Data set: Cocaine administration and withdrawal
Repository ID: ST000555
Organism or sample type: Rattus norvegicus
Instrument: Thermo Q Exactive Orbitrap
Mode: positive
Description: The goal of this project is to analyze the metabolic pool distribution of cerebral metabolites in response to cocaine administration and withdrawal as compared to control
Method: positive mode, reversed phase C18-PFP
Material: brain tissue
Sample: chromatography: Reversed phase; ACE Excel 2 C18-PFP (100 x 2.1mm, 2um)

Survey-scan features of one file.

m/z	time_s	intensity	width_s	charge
859.8	181	3.3e4	6	-
728.6	181	9.0e4	2	-
211.2	181	8.0e4	4	-
346.2	181	6.9e4	2	-
601.4	181	6.1e4	2	-
840.9	181	6.0e4	3	-
711.3	181	5.7e4	4	-
712.0	181	5.3e4	3	-
347.3	181	5.3e4	2	-
824.7	181	5.2e4	3	-
624.6	181	4.9e4	3	-
759.8	181	4.8e4	3	-
943.7	181	4.2e4	2	-
225.3	181	4.0e4	4	-
274.1	181	3.8e4	1	-
227.2	181	3.7e4	8	-
848.8	181	3.6e4	5	-
892.9	181	3.5e4	3	-
349.2	181	3.3e4	2	-
793.1	182	1.3e5	3	-
673.9	182	1.1e5	4	-
543.2	182	1.0e5	3	1
608.3	182	7.4e4	6	-
740.2	182	7.0e4	3	-
763.7	182	6.9e4	2	-
861.6	182	5.2e4	3	-
779.0	182	4.7e4	6	-
623.5	182	4.6e4	5	-
358.3	182	4.3e4	2	-
681.0	182	4.3e4	4	-
913.2	182	4.0e4	6	-
648.1	182	4.0e4	3	-
965.4	182	3.8e4	7	-
348.2	182	3.6e4	4	-
926.2	182	3.6e4	5	-
769.8	182	9.4e4	2	-
756.2	182	8.0e4	4	-
605.5	182	7.5e4	1	-
986.3	182	6.5e4	4	-
640.6	182	5.3e4	3	-
